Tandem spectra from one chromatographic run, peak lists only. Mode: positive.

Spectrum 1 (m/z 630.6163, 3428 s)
<pre>
247.242;1
264.272;100
265.274;2
282.256;3
341.312;1
366.374;2
384.400;6
408.397;3
600.656;8
602.694;1
612.645;52
613.533;2
</pre>

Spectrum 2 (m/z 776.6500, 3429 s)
<pre>
184.035;100
185.011;10
186.025;3
385.283;6
387.331;1
390.291;3
392.329;18
577.576;1
591.620;4
635.714;2
652.569;1
758.665;4
</pre>

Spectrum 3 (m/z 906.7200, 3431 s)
<pre>
183.991;100
185.003;28
186.041;15
554.326;2
592.533;2
593.510;6
594.597;7
646.599;5
721.774;3
723.209;3
723.821;4
770.633;3
775.865;3
789.671;3
821.773;3
824.691;20
888.727;12
889.936;3
</pre>

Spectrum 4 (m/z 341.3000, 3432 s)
<pre>
81.087;22
83.092;13
95.076;27
97.112;30
109.065;23
111.087;16
123.138;18
125.060;6
137.094;13
151.169;7
248.212;8
249.221;16
265.224;6
266.232;16
267.249;60
285.246;100
323.251;11
341.302;32
</pre>

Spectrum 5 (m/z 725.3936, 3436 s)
<pre>
237.264;2
333.326;26
339.953;20
351.329;100
361.238;9
362.246;10
364.223;34
365.241;27
600.584;1
601.653;3
627.609;2
666.491;20
669.532;9
681.592;3
682.548;2
706.311;2
707.695;36
708.391;46
</pre>

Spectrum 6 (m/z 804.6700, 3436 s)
<pre>
184.015;100
184.993;20
185.990;5
420.302;1
663.634;2
680.669;10
745.469;1
786.722;1
</pre>

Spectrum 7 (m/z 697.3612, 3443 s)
<pre>
193.186;1
209.266;2
305.359;17
311.303;7
312.331;2
322.399;2
323.309;100
339.969;24
573.589;7
599.567;3
633.908;1
638.566;2
640.572;2
641.589;21
678.737;23
679.789;35
680.400;66
681.361;1
</pre>

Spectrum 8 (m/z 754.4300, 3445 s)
<pre>
339.985;16
341.007;5
361.363;11
362.363;34
363.280;7
364.333;3
379.366;33
380.369;100
392.286;20
393.289;7
571.518;2
613.598;14
695.512;11
710.676;2
711.593;7
735.671;3
736.772;14
737.452;44
</pre>

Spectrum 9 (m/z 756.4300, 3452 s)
<pre>
184.079;17
342.022;18
362.362;35
363.368;11
364.301;17
379.340;30
380.378;100
381.368;32
382.392;26
390.316;16
392.331;11
418.295;14
420.322;9
615.541;13
697.507;38
713.595;12
738.786;23
739.423;63
</pre>

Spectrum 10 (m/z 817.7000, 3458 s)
<pre>
184.002;100
184.996;22
186.000;6
632.696;2
693.662;2
757.653;2
758.607;2
798.740;15
799.741;19
</pre>

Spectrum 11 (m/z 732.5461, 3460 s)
<pre>
184.028;100
185.082;1
313.264;2
340.299;1
341.291;13
364.281;14
369.336;4
392.302;50
393.308;5
394.302;4
420.332;19
496.410;1
591.624;15
714.592;13
715.618;1
</pre>

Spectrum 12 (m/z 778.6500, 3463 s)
<pre>
184.011;100
185.011;25
186.006;7
387.282;11
390.280;2
392.274;24
393.273;2
418.435;1
539.515;1
630.702;1
637.577;5
653.830;1
654.659;86
655.529;2
735.659;1
760.623;6
778.652;6
</pre>

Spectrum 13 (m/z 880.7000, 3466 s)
<pre>
184.028;100
185.014;19
186.042;5
287.019;3
592.523;3
621.647;5
697.634;4
737.682;2
738.845;2
739.771;27
749.756;4
763.581;2
793.607;6
798.726;18
821.793;12
837.814;3
862.496;4
863.533;7
</pre>

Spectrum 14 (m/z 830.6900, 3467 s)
<pre>
184.027;79
185.000;17
186.012;4
446.385;3
631.703;2
645.730;3
647.552;1
668.701;18
687.690;7
688.752;11
689.694;100
690.545;4
771.557;7
772.469;1
787.633;4
788.724;1
812.858;4
</pre>

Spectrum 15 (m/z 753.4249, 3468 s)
<pre>
263.284;1
265.308;1
340.008;21
361.365;37
362.003;1
379.377;100
734.753;1
736.357;43
</pre>

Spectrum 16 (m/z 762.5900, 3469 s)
<pre>
184.021;100
185.002;20
185.994;9
378.349;2
506.412;2
577.560;15
621.655;8
</pre>

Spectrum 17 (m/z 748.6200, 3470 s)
<pre>
184.011;100
184.963;8
185.998;2
364.244;25
385.259;10
390.343;2
510.450;1
563.637;2
606.674;1
607.576;12
730.522;4
</pre>

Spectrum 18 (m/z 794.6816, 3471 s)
<pre>
184.073;40
252.268;11
264.268;100
266.283;1
282.278;11
368.387;3
614.621;2
616.636;4
632.631;2
</pre>

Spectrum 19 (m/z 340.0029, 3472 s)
<pre>
95.059;23
97.114;15
109.096;19
121.071;17
123.069;13
135.062;23
149.059;21
163.171;13
247.217;53
248.311;13
265.235;100
266.206;24
276.032;34
284.161;14
304.294;34
321.342;21
322.318;89
323.318;14
</pre>

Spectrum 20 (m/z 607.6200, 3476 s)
<pre>
265.238;2
266.261;25
267.248;15
284.266;6
285.292;4
340.345;3
341.353;3
495.278;1
551.349;14
588.673;22
589.655;100
590.667;2
607.615;3
</pre>

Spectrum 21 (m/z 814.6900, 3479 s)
<pre>
184.024;100
184.972;7
607.645;1
629.611;12
631.614;2
633.778;1
634.791;1
651.754;4
673.643;3
691.641;4
716.737;1
754.623;2
755.618;21
756.668;2
771.671;2
795.706;5
796.753;14
797.648;5
</pre>

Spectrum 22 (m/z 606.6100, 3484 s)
<pre>
264.250;8
265.246;11
266.258;30
267.158;1
283.249;1
284.282;7
340.345;5
341.331;1
575.647;1
576.662;3
587.714;10
588.643;100
589.581;3
</pre>

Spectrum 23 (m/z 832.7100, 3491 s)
<pre>
184.032;6
221.030;3
266.966;8
281.007;20
282.005;3
341.013;4
355.060;78
356.054;16
415.028;2
429.079;10
503.115;12
504.113;4
577.126;3
668.716;10
669.732;28
670.707;100
814.608;4
815.321;3
</pre>

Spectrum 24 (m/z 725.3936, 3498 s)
<pre>
333.358;23
339.987;18
351.326;100
352.131;1
361.250;8
362.314;13
364.265;44
365.256;36
584.655;1
601.638;3
627.556;4
666.533;26
669.538;6
681.611;4
682.563;3
706.075;2
707.495;25
708.394;55
</pre>

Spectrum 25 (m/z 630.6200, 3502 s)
<pre>
93.070;2
95.085;4
97.101;1
107.085;2
109.101;2
121.101;2
135.116;2
250.252;11
252.268;5
262.252;100
264.267;50
280.262;15
282.278;7
368.387;3
612.606;2
630.615;2
</pre>

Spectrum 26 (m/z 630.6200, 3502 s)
<pre>
250.196;1
262.226;53
264.239;25
280.229;4
282.239;2
341.281;2
342.290;2
345.271;1
366.392;1
368.366;4
600.650;15
612.635;100
613.642;2
</pre>

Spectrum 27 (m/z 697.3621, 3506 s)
<pre>
235.233;1
305.335;15
310.269;2
311.303;11
312.362;4
323.307;100
340.007;27
411.443;2
573.584;5
577.596;2
585.478;2
591.871;2
599.651;9
638.316;3
640.684;8
641.527;23
678.741;18
680.173;100
</pre>

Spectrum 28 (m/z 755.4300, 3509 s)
<pre>
340.043;16
341.064;11
342.081;12
361.396;43
362.423;18
363.356;34
364.333;8
379.377;100
380.381;65
381.402;68
392.333;22
393.391;20
572.583;11
614.647;33
695.545;19
696.554;29
737.510;48
738.467;97
</pre>

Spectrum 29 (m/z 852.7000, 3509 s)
<pre>
91.054;2
93.070;1
95.085;3
97.101;1
104.107;1
105.069;2
109.101;2
119.085;2
123.116;1
124.999;5
133.101;2
184.073;100
203.178;1
425.397;6
486.338;2
</pre>

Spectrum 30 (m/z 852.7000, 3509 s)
<pre>
184.035;7
425.430;2
711.686;100
712.405;4
792.671;1
</pre>

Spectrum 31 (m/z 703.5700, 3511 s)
<pre>
183.999;100
339.352;4
340.287;4
364.241;18
365.254;16
497.360;4
685.606;21
</pre>

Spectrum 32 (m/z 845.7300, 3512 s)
<pre>
184.019;100
185.017;18
186.002;5
506.430;1
507.301;1
660.665;7
785.588;3
786.628;3
826.783;6
827.770;10
845.717;2
</pre>

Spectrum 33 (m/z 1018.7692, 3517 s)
<pre>
412.288;16
584.537;11
605.598;13
676.705;19
718.696;12
838.912;24
843.885;19
865.602;11
882.757;32
933.731;13
936.829;18
949.997;30
958.671;10
961.801;10
976.568;13
983.121;16
1000.141;13
1000.852;100
</pre>

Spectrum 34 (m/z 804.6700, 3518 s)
<pre>
183.979;100
184.958;20
185.948;6
385.286;3
420.298;9
605.566;24
619.620;5
621.493;2
661.635;5
662.690;8
663.647;66
664.553;1
680.641;5
745.502;6
761.515;2
786.656;4
787.632;1
804.664;3
</pre>

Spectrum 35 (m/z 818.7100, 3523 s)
<pre>
184.018;100
184.991;19
186.015;8
463.289;2
547.502;1
550.347;1
633.643;10
677.618;2
759.605;6
799.763;8
800.766;14
801.620;1
</pre>

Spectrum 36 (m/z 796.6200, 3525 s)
<pre>
184.006;100
184.964;6
264.220;15
265.227;11
459.363;5
523.500;9
537.503;5
549.519;8
551.552;5
614.678;7
615.670;41
616.651;30
617.650;7
633.689;12
634.694;22
655.614;40
736.602;5
737.594;60
</pre>

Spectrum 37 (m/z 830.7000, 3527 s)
<pre>
184.017;22
185.000;4
650.747;1
668.687;100
669.338;4
688.715;1
689.674;14
771.545;2
812.740;3
</pre>

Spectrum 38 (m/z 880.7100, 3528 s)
<pre>
184.029;100
184.967;6
185.988;2
579.555;1
592.451;4
697.770;2
738.679;1
739.714;17
793.531;3
798.748;2
821.737;3
862.674;3
863.604;9
</pre>

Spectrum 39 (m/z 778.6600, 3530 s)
<pre>
146.981;6
171.798;3
184.072;100
185.076;20
186.077;9
194.063;4
201.000;4
228.844;4
654.614;30
</pre>

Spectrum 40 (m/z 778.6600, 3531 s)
<pre>
184.009;41
185.013;11
186.066;5
387.285;23
389.317;2
390.281;5
392.273;59
393.262;5
394.269;1
418.409;4
420.426;2
593.561;2
637.562;14
654.668;100
655.649;15
743.746;10
760.621;13
761.658;3
</pre>

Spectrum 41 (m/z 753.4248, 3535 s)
<pre>
277.336;1
339.987;17
361.357;38
362.333;5
364.259;5
365.336;2
379.373;100
389.387;1
390.407;1
392.317;22
393.289;15
612.639;4
629.705;1
697.525;4
709.612;3
710.610;3
734.569;2
736.202;46
</pre>

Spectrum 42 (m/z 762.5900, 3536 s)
<pre>
184.033;100
185.022;23
186.009;7
378.303;2
497.438;1
577.579;15
621.615;3
</pre>

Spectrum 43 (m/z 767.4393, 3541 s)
<pre>
184.046;43
185.063;4
264.316;3
339.944;15
375.380;37
393.412;100
526.372;3
586.630;5
587.726;3
625.572;8
626.580;58
627.549;2
642.613;5
707.553;17
708.619;9
711.671;4
723.559;3
750.241;41
</pre>

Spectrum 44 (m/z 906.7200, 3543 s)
<pre>
184.018;100
185.117;4
283.352;3
286.950;3
578.085;2
592.615;9
605.627;5
646.672;2
647.568;2
723.764;5
770.705;4
782.806;3
824.719;5
838.805;2
847.588;5
876.567;2
889.008;4
889.750;2
</pre>

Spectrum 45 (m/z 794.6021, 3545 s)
<pre>
184.018;100
185.122;3
264.234;42
292.263;5
376.394;3
523.547;5
526.420;3
549.589;3
602.658;3
613.721;4
614.662;87
616.742;9
632.660;25
653.606;63
735.570;29
751.634;3
776.598;4
777.536;4
</pre>

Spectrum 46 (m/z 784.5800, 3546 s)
<pre>
184.008;100
184.951;4
339.315;3
390.246;12
392.341;16
393.396;7
395.363;4
446.356;14
448.323;4
474.356;2
599.585;5
601.519;7
643.628;9
697.553;2
724.549;15
725.548;44
766.657;11
767.709;2
</pre>

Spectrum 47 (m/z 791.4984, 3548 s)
<pre>
184.009;31
184.984;5
186.068;2
305.295;1
321.981;16
333.360;1
417.442;49
435.432;100
605.594;9
606.595;61
649.595;3
650.585;7
667.709;1
731.551;3
732.631;2
747.553;1
772.846;2
774.334;22
</pre>

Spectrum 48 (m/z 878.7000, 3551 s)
<pre>
184.078;100
577.546;2
579.661;3
592.543;1
594.532;2
605.635;2
695.692;2
737.717;31
742.717;2
747.709;2
761.744;2
796.737;2
818.743;3
819.688;10
860.686;2
861.686;2
</pre>

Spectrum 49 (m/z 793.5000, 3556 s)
<pre>
184.010;100
184.993;14
264.242;10
321.967;15
324.070;9
417.446;34
418.430;21
419.470;24
435.458;63
436.448;34
437.473;56
608.713;13
612.621;12
652.589;64
733.652;10
734.622;10
775.794;13
776.532;27
</pre>

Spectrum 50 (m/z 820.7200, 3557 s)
<pre>
184.005;100
185.002;27
186.005;13
187.019;2
292.295;2
463.251;2
549.580;3
635.694;1
640.645;3
679.710;2
761.575;3
801.760;7
802.749;11
820.723;4
</pre>

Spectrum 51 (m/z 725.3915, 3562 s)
<pre>
333.310;26
339.994;19
351.331;100
361.229;14
362.262;13
364.245;54
365.246;39
600.535;3
601.552;5
627.556;4
666.506;32
668.500;2
669.544;6
681.594;6
682.528;5
706.900;6
708.182;74
708.968;2
</pre>

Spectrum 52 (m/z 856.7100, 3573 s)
<pre>
184.029;100
184.970;11
186.026;1
505.373;1
592.574;2
673.786;2
694.713;2
714.760;3
715.692;10
769.621;4
770.568;1
796.655;18
797.665;12
813.669;1
821.709;1
837.835;1
838.750;5
839.608;1
</pre>

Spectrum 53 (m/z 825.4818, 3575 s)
<pre>
184.031;8
451.467;92
452.073;5
551.557;2
644.692;5
645.690;3
662.711;2
663.704;1
683.679;2
684.665;4
765.646;18
766.631;9
781.681;2
782.684;1
806.949;2
808.464;100
809.108;3
</pre>

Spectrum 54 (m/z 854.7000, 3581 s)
<pre>
184.061;100
185.075;3
504.388;5
566.594;1
588.555;1
590.586;2
655.724;5
692.860;6
711.792;1
712.773;3
713.727;61
794.683;12
795.725;7
796.649;4
836.811;1
837.634;2
</pre>

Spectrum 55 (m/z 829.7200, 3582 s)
<pre>
184.023;100
184.913;5
630.629;1
687.748;1
688.684;14
811.766;16
812.712;1
</pre>

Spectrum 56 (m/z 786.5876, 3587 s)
<pre>
184.044;64
294.294;2
339.277;9
364.258;6
367.324;4
390.304;4
392.289;100
392.947;4
395.367;36
420.324;19
423.371;3
448.355;53
448.985;2
474.390;11
476.409;2
522.355;1
645.668;3
768.678;25
</pre>

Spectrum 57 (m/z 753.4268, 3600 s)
<pre>
339.980;20
361.322;41
362.326;8
364.269;4
365.299;4
379.363;100
390.307;4
391.362;2
392.276;29
393.291;22
612.647;8
696.511;2
697.667;4
709.666;6
710.641;4
734.685;4
735.692;16
736.419;33
</pre>

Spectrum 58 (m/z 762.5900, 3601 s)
<pre>
184.006;100
185.004;22
185.993;8
378.269;2
449.380;1
577.540;13
621.698;3
744.534;2
</pre>

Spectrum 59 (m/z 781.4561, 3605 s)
<pre>
184.075;2
291.315;1
293.368;1
305.378;1
339.991;12
389.404;39
392.263;2
393.349;2
407.411;100
420.320;2
421.435;1
640.629;1
656.699;9
657.677;7
721.542;2
722.581;2
764.365;26
</pre>

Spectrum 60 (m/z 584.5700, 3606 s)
<pre>
102.091;5
180.864;3
244.170;8
298.309;57
299.312;100
300.316;52
301.001;2
311.293;44
312.296;92
313.299;51
317.325;5
475.895;3
542.344;3
577.086;3
583.016;3
</pre>

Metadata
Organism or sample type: Homo sapiens
Acquired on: LTQ Orbitrap Velos
Preparation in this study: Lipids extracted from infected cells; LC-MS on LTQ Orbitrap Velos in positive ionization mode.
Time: 72 h post-infection
Dose: MOI 5
Material: cells
Strain: 2B4
Method: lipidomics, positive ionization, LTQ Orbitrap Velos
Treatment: icSARS-CoV infection
Project: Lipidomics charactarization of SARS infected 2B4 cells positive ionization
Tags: proteomics
Accession: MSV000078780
